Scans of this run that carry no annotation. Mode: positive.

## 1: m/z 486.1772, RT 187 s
468.106 / 100
425.136 / 99
461.553 / 72
412.429 / 60
301.946 / 53
244.053 / 52
429.960 / 49
455.024 / 46
420.903 / 46
407.023 / 45

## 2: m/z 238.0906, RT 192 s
206.053 / 100
219.049 / 31
207.010 / 16
203.177 / 13
191.029 / 12
118.006 / 12
135.099 / 11
201.044 / 9
218.147 / 8
177.080 / 8

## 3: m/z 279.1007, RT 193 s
191.029 / 100
233.063 / 27
219.058 / 27
261.102 / 19
259.101 / 15
203.002 / 14
220.078 / 13
201.000 / 12
261.869 / 11
260.078 / 10

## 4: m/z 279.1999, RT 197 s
218.963 / 100
261.050 / 85
233.044 / 78
201.037 / 74
261.918 / 60
251.037 / 58
234.944 / 58
260.088 / 56
219.988 / 46
191.044 / 45

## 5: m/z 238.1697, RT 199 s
206.072 / 100
219.099 / 23
118.047 / 20
192.979 / 13
192.036 / 10
213.757 / 9
207.074 / 9
221.046 / 8
161.153 / 7
117.844 / 7

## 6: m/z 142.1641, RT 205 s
115.990 / 100
113.954 / 88

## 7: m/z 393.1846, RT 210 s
300.048 / 100
216.054 / 33
375.043 / 32
361.078 / 28
301.110 / 24
343.081 / 13
333.096 / 11
376.248 / 8
268.142 / 6
374.104 / 5

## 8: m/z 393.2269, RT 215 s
300.087 / 100
374.996 / 38
361.052 / 25
216.042 / 25
376.063 / 23
301.048 / 18
374.119 / 18
203.976 / 16
269.079 / 16
342.983 / 15

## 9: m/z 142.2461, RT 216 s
114.147 / 100
123.114 / 50

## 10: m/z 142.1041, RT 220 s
123.144 / 100
124.079 / 16

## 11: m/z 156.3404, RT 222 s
124.109 / 100
126.869 / 41
128.116 / 23
124.165 / 18
113.009 / 17
114.959 / 15
127.028 / 11
113.957 / 8
100.044 / 7

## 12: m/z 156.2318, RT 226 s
124.023 / 100
144.021 / 39
127.084 / 32
136.834 / 15
125.114 / 13
114.052 / 11

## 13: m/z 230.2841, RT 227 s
170.089 / 100
128.065 / 22
171.086 / 12
212.047 / 12
198.037 / 9
156.053 / 7
183.993 / 3
152.088 / 3
213.083 / 2
199.089 / 2

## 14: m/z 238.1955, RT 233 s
206.047 / 100
197.088 / 29
221.036 / 21
219.019 / 17
117.969 / 12
191.978 / 10
219.185 / 7
206.907 / 7
218.111 / 6
195.959 / 5

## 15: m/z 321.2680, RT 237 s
289.080 / 100
303.096 / 93
302.117 / 42
271.072 / 39
285.080 / 30
243.089 / 21
284.145 / 16
304.046 / 15
167.051 / 13
247.103 / 12

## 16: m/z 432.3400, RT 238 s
415.215 / 100
216.065 / 25
416.184 / 20
414.031 / 9
156.060 / 9
184.119 / 9
331.989 / 7
414.801 / 6
413.080 / 6
217.121 / 4

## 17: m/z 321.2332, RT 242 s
303.071 / 100
289.063 / 59
302.185 / 40
271.047 / 29
284.094 / 27
243.070 / 18
290.047 / 16
304.023 / 14
261.045 / 13
167.068 / 12

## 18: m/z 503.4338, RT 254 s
177.099 / 100
415.185 / 74
459.259 / 68
220.999 / 60
487.175 / 42
486.051 / 38
460.123 / 30
265.132 / 30
371.190 / 24
444.262 / 21

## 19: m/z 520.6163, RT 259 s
503.231 / 100
504.184 / 16
393.121 / 14
502.038 / 7
501.031 / 6
504.390 / 4
456.957 / 4
394.103 / 4
482.946 / 4
458.003 / 3

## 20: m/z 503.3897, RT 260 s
486.074 / 100
415.137 / 63
487.130 / 57
460.129 / 41
442.100 / 40
484.899 / 39
485.179 / 37
484.022 / 36
441.013 / 31
177.100 / 30

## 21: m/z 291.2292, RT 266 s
167.062 / 100
273.066 / 80
274.087 / 23
261.023 / 14
245.058 / 13
272.058 / 8
243.027 / 6
168.113 / 6
248.009 / 6
217.097 / 5

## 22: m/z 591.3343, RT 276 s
574.948 / 100
527.126 / 90
574.043 / 75
572.050 / 59
573.787 / 56
530.089 / 51
573.144 / 47
575.225 / 44
516.954 / 42
517.522 / 40

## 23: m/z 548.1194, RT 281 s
531.159 / 100
503.225 / 66
532.109 / 30
504.109 / 16
513.158 / 16
530.171 / 14
529.034 / 13
482.143 / 12
205.056 / 11
249.119 / 8

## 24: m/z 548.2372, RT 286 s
531.174 / 100
503.207 / 77
484.088 / 58
485.054 / 53
528.316 / 42
529.805 / 41
525.041 / 34
530.844 / 30
419.129 / 29
529.029 / 28

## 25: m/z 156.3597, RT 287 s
124.024 / 100
142.110 / 35
137.052 / 19
114.018 / 15
115.049 / 12

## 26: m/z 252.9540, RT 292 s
235.125 / 100
217.115 / 22
236.148 / 13
233.140 / 12
161.066 / 7
189.149 / 6
234.121 / 6
199.090 / 3
175.112 / 3
218.125 / 3

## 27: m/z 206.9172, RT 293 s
177.128 / 100
151.036 / 68
189.130 / 65
171.065 / 49
186.858 / 48
187.075 / 48
178.047 / 37
133.176 / 32
145.116 / 17
197.053 / 15

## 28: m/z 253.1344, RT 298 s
235.158 / 100
217.139 / 13
236.134 / 11
233.127 / 7
177.116 / 2

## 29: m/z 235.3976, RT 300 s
217.133 / 100
175.112 / 19
177.123 / 18
175.929 / 10
203.074 / 8
218.096 / 7
119.101 / 7
189.908 / 7
206.130 / 5
147.005 / 5

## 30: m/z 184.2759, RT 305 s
142.112 / 100
128.096 / 28
166.086 / 13
124.103 / 7
143.093 / 3

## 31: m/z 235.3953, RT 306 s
217.157 / 100
193.064 / 75
151.081 / 49
127.068 / 38
207.048 / 35
175.107 / 29
215.935 / 28
173.136 / 24
218.910 / 23
199.196 / 21

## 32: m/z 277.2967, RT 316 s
139.089 / 100
258.063 / 24
151.051 / 22
259.073 / 17
140.056 / 16
232.095 / 9
107.132 / 9
219.023 / 7
245.029 / 7
260.179 / 7

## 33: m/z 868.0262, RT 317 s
866.474 / 100
722.408 / 34
723.372 / 33
850.461 / 15
414.339 / 13
851.473 / 8
415.331 / 7
724.445 / 7
848.209 / 5
849.781 / 4

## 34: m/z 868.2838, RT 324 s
722.385 / 100
723.387 / 74
866.537 / 42
414.323 / 37
850.469 / 34
378.318 / 29
724.424 / 25
851.451 / 16
415.352 / 9
857.147 / 7

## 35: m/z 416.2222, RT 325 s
414.307 / 100
397.124 / 43
398.167 / 31
399.109 / 30
371.076 / 14
398.323 / 12
397.908 / 9
385.059 / 9
342.100 / 9
357.990 / 9

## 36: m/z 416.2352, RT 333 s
397.162 / 100
398.075 / 79
399.068 / 56
379.195 / 44
400.078 / 30
385.060 / 28
351.275 / 24
333.201 / 23
355.200 / 22
346.241 / 21

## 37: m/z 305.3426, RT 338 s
287.098 / 100
139.096 / 81
121.082 / 56
111.119 / 36
167.081 / 34
269.145 / 31
227.096 / 14
259.098 / 13
122.089 / 11
273.055 / 9

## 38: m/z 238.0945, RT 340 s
206.040 / 100
219.103 / 24
207.050 / 13
118.053 / 6
218.069 / 6
201.098 / 5
191.987 / 5
148.116 / 5
221.009 / 4
177.022 / 4

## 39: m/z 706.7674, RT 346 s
560.335 / 100
561.346 / 70
398.286 / 46
399.328 / 25
562.339 / 17
673.178 / 8
381.310 / 6
380.368 / 5
590.393 / 5
353.366 / 4

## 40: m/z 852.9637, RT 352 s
707.426 / 100
706.423 / 68
708.367 / 30
850.551 / 20
398.361 / 19
399.312 / 11
708.493 / 6
850.960 / 4
845.022 / 4

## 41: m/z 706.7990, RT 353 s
560.326 / 100
561.316 / 73
398.250 / 41
562.359 / 22
399.354 / 19
398.395 / 18
651.710 / 9
380.267 / 8
400.297 / 8
631.055 / 6

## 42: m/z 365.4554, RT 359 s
347.167 / 100
329.178 / 27
348.162 / 22
271.132 / 16
189.089 / 14
187.072 / 12
205.093 / 7
330.194 / 6
272.162 / 4
311.170 / 4

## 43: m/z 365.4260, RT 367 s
347.155 / 100
329.147 / 22
187.058 / 19
311.180 / 11
346.212 / 10
348.144 / 10
283.186 / 9
189.114 / 7
349.118 / 7
243.173 / 7

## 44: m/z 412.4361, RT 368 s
397.252 / 100
393.219 / 78
395.214 / 77
267.148 / 63
410.372 / 55
394.292 / 42
396.243 / 34
398.261 / 34
380.179 / 29
337.176 / 25

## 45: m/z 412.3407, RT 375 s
393.201 / 100
394.123 / 99
395.170 / 58
273.089 / 52
410.275 / 48
379.124 / 42
284.091 / 29
190.120 / 24
283.125 / 23
375.185 / 22

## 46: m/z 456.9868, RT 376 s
317.049 / 100
437.218 / 88
439.231 / 73
421.216 / 69
438.205 / 38
419.259 / 36
318.026 / 30
440.227 / 30
403.254 / 23
391.194 / 22

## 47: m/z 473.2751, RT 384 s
455.199 / 100
454.195 / 62
456.218 / 54
419.246 / 38
437.235 / 35
438.227 / 18
333.201 / 14
409.223 / 13
453.232 / 13
436.128 / 13

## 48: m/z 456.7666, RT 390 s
439.259 / 100
421.233 / 90
437.222 / 85
403.241 / 49
317.068 / 47
251.118 / 39
438.263 / 35
422.236 / 27
419.216 / 26
137.179 / 26

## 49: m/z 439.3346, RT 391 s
421.223 / 100
422.262 / 50
419.202 / 49
420.205 / 36
403.205 / 29
404.269 / 23
283.171 / 21
401.245 / 15
229.113 / 12
391.232 / 11

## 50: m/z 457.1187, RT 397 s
437.204 / 100
439.225 / 99
421.227 / 54
419.239 / 47
438.231 / 41
403.211 / 33
440.215 / 25
422.218 / 25
395.148 / 24
381.191 / 23

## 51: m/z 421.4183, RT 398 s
403.227 / 100
281.163 / 35
402.195 / 35
404.249 / 26
351.143 / 18
363.205 / 16
309.051 / 15
179.183 / 15
265.101 / 14
335.183 / 14

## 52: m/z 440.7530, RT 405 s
423.256 / 100
421.267 / 85
405.243 / 60
422.246 / 55
404.283 / 31
403.228 / 31
424.238 / 31
335.260 / 17
299.142 / 15
393.249 / 14

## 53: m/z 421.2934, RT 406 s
403.209 / 100
402.249 / 24
351.123 / 21
404.228 / 19
323.126 / 18
307.164 / 16
281.174 / 14
279.081 / 14
379.240 / 13
333.148 / 12

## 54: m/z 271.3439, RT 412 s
251.156 / 100
190.959 / 46
253.240 / 35
217.115 / 28
197.177 / 25
254.991 / 24
175.209 / 22
185.147 / 18
144.112 / 17
215.208 / 16

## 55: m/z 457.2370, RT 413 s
439.239 / 100
437.210 / 96
403.261 / 71
421.218 / 53
438.225 / 40
385.231 / 37
419.240 / 35
440.259 / 32
253.162 / 30
317.204 / 25

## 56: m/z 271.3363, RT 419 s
251.138 / 100
253.139 / 19
215.159 / 15
231.147 / 15
185.080 / 14
186.212 / 11
210.897 / 9
233.210 / 9
254.265 / 9
213.038 / 8

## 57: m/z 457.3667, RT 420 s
439.233 / 100
421.231 / 66
403.218 / 42
437.237 / 31
422.251 / 26
438.211 / 26
305.215 / 24
297.093 / 23
345.169 / 18
441.259 / 18

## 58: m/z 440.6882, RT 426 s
405.241 / 100
423.234 / 89
421.245 / 79
422.254 / 30
281.154 / 28
387.232 / 22
406.285 / 18
403.255 / 18
265.157 / 14
293.167 / 13

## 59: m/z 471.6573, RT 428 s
453.221 / 100
179.069 / 90
455.162 / 31
454.202 / 30
452.292 / 25
435.214 / 23
437.227 / 20
436.212 / 10
451.259 / 10
425.226 / 10

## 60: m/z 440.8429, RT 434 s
421.244 / 100
423.220 / 81
405.266 / 62
422.215 / 38
387.280 / 30
406.229 / 26
403.257 / 21
424.282 / 18
265.125 / 17
281.097 / 13

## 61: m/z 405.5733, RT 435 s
387.239 / 100
377.242 / 61
349.193 / 58
335.133 / 51
317.188 / 31
307.178 / 25
283.225 / 22
293.070 / 22
265.109 / 21
388.208 / 21

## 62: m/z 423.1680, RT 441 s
405.242 / 100
403.237 / 51
406.202 / 24
377.243 / 21
404.225 / 21
285.152 / 21
393.241 / 14
243.108 / 14
335.135 / 12
265.190 / 12

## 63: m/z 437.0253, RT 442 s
419.219 / 100
417.231 / 54
401.206 / 31
420.222 / 26
389.200 / 25
418.195 / 23
349.168 / 22
279.117 / 18
321.128 / 17
391.229 / 16

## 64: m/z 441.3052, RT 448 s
405.232 / 100
387.240 / 58
423.239 / 56
406.247 / 31
291.120 / 23
335.204 / 18
388.243 / 18
263.158 / 16
299.181 / 15
421.251 / 15

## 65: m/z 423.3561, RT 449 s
405.240 / 100
406.244 / 31
387.207 / 26
353.139 / 24
329.094 / 24
404.254 / 19
395.240 / 13
283.154 / 11
213.178 / 10
335.085 / 10

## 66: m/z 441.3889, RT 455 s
423.247 / 100
405.254 / 56
421.210 / 54
422.257 / 36
424.268 / 27
387.252 / 22
299.177 / 15
265.126 / 15
335.200 / 14
406.239 / 14

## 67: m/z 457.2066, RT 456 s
439.246 / 100
421.229 / 42
440.231 / 27
437.213 / 19
438.267 / 12
419.224 / 11
403.269 / 10
299.154 / 8
422.241 / 8
281.159 / 7

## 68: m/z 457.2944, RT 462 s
439.240 / 100
437.244 / 85
421.246 / 48
438.218 / 37
419.263 / 24
440.205 / 22
403.238 / 17
409.276 / 14
420.215 / 14
422.240 / 11

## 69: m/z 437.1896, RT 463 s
419.208 / 100
420.219 / 30
417.180 / 27
401.206 / 19
349.164 / 19
307.132 / 11
391.247 / 10
421.227 / 8
418.248 / 8
283.089 / 7

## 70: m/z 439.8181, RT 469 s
421.245 / 100
423.234 / 45
422.211 / 27
405.236 / 25
403.261 / 24
369.163 / 12
333.214 / 9
281.114 / 8
351.216 / 8
269.141 / 8

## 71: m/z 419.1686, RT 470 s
401.225 / 100
279.149 / 51
403.200 / 49
349.152 / 46
391.206 / 28
265.125 / 27
323.130 / 25
305.106 / 25
307.111 / 22
187.071 / 22

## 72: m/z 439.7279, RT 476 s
421.239 / 100
423.260 / 64
422.229 / 27
403.249 / 26
405.241 / 23
353.183 / 23
420.272 / 15
387.267 / 10
335.184 / 10
351.201 / 10

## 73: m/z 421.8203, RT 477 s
403.223 / 100
405.255 / 46
404.246 / 35
351.176 / 29
309.161 / 16
333.111 / 15
335.129 / 14
323.141 / 14
307.189 / 14
375.210 / 14

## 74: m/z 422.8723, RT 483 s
403.249 / 100
405.205 / 88
353.133 / 31
351.114 / 30
406.223 / 28
307.180 / 27
404.177 / 26
309.113 / 25
339.137 / 25
335.156 / 24

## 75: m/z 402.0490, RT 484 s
201.098 / 100
307.132 / 54
329.080 / 28
333.118 / 23
311.096 / 16
383.129 / 15
289.189 / 14
202.111 / 13
183.070 / 10
255.048 / 8

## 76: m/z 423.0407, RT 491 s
405.226 / 100
403.231 / 83
335.161 / 25
353.165 / 24
309.173 / 24
406.259 / 21
323.125 / 17
387.263 / 17
267.139 / 17
351.130 / 16

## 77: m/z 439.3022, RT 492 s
421.248 / 100
419.239 / 44
422.225 / 21
420.265 / 17
423.284 / 15
339.154 / 15
403.243 / 12
369.111 / 10
351.172 / 9
321.152 / 8

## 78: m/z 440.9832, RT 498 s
423.259 / 100
405.243 / 85
421.217 / 57
387.252 / 38
227.102 / 28
422.234 / 26
424.284 / 25
393.229 / 22
406.249 / 22
291.116 / 19

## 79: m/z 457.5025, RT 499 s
439.223 / 100
393.238 / 63
421.230 / 45
440.205 / 33
267.148 / 28
441.260 / 27
438.215 / 20
423.224 / 18
422.243 / 17
127.108 / 11

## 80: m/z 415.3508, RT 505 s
119.134 / 100
295.068 / 35
397.150 / 19
133.085 / 17
277.083 / 13
120.125 / 10
279.057 / 7
127.031 / 6
259.033 / 5
247.008 / 5

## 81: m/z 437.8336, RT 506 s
303.085 / 100
421.244 / 22
304.081 / 16
419.228 / 15
407.189 / 8
243.124 / 8
420.307 / 8
418.186 / 6
403.193 / 5
253.088 / 5

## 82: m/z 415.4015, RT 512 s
119.105 / 100
295.103 / 48
120.107 / 12
397.156 / 12
127.045 / 11
277.057 / 10
133.157 / 10
397.997 / 7
278.993 / 6
151.098 / 6

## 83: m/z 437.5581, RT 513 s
303.056 / 100
421.262 / 79
367.138 / 17
403.315 / 15
304.009 / 14
420.147 / 13
407.150 / 12
419.161 / 12
311.078 / 11
338.022 / 11

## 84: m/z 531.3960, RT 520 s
469.067 / 100
513.306 / 84
514.272 / 64
515.263 / 53
396.974 / 31
512.136 / 29
397.985 / 29
470.076 / 24
415.219 / 20
495.264 / 17

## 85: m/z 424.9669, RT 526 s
405.261 / 100
407.240 / 81
323.171 / 42
311.197 / 32
406.256 / 32
327.233 / 27
335.179 / 26
309.198 / 21
408.237 / 20
389.238 / 15

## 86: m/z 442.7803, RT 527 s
423.258 / 100
425.248 / 80
424.239 / 29
407.250 / 26
311.187 / 24
327.199 / 20
405.267 / 19
426.246 / 11
293.211 / 10
299.085 / 8

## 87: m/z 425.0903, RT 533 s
407.248 / 100
405.259 / 94
406.241 / 29
408.238 / 23
301.134 / 22
311.188 / 21
389.278 / 20
337.165 / 18
283.190 / 18
327.159 / 17

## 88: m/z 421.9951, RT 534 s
403.223 / 100
405.241 / 87
307.186 / 53
333.158 / 50
187.070 / 37
404.267 / 34
351.111 / 26
323.200 / 20
263.074 / 20
305.182 / 20

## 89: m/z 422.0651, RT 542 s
405.220 / 100
403.200 / 60
325.193 / 30
307.115 / 25
404.219 / 20
333.180 / 19
387.211 / 17
231.101 / 16
360.293 / 16
402.225 / 16

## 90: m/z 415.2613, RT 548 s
119.121 / 100
397.230 / 45
271.219 / 37
295.050 / 35
133.093 / 20
277.047 / 20
395.247 / 15
398.222 / 14
279.067 / 11
247.018 / 9

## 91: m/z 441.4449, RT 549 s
423.257 / 100
424.274 / 40
422.245 / 17
405.204 / 16
425.272 / 11
281.130 / 10
301.050 / 7
299.106 / 7
395.353 / 7
293.138 / 6

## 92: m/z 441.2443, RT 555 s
229.095 / 100
211.098 / 32
423.235 / 27
421.243 / 13
230.100 / 13
405.243 / 11
231.127 / 11
424.267 / 9
213.126 / 8
212.116 / 7

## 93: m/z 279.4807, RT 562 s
261.186 / 100
243.183 / 66
123.156 / 34
263.180 / 28
151.119 / 27
137.138 / 24
147.133 / 22
223.133 / 21
135.155 / 20
173.110 / 19

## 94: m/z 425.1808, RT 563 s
407.242 / 100
229.118 / 40
408.246 / 28
406.304 / 25
265.150 / 22
389.278 / 18
405.161 / 17
365.178 / 14
320.213 / 13
387.211 / 12

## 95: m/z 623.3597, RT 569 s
423.212 / 100
551.168 / 69
495.178 / 61
569.187 / 54
369.102 / 46
477.201 / 46
552.136 / 25
424.168 / 25
441.201 / 14
570.146 / 13

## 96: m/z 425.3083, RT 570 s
407.248 / 100
389.259 / 29
408.268 / 19
405.296 / 19
213.143 / 19
215.135 / 19
337.202 / 17
267.136 / 15
283.169 / 15
379.270 / 14

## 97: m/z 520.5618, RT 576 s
502.304 / 100
503.325 / 31
184.077 / 30
504.268 / 8

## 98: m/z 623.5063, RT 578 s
605.186 / 100
604.182 / 66
606.358 / 60
423.153 / 38
607.236 / 38
477.209 / 34
551.125 / 32
568.354 / 29
576.215 / 27
588.189 / 24

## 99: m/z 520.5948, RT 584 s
502.335 / 100
503.332 / 34
184.036 / 29
504.253 / 14
501.303 / 11
177.109 / 4
457.153 / 4
459.131 / 4
512.197 / 4
484.224 / 4

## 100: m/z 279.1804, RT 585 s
243.167 / 100
261.201 / 81
173.148 / 50
151.119 / 41
187.194 / 39
223.084 / 31
177.149 / 28
163.179 / 28
209.136 / 28
195.123 / 28

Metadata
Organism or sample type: Fungi
Acquired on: amaZon X
Preparation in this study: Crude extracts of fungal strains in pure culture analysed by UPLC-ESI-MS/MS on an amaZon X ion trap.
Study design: Crude extracts of many fungal strains isolated from plant root endosphere were profiled by UPLC-ESI-MS/MS for chemotaxonomy. Each run is a different strain in pure culture.
Run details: material: crude extract of pure fungal culture; setting: root endosphere isolate; method: UPLC-ESI-MS/MS, amaZon X
Project: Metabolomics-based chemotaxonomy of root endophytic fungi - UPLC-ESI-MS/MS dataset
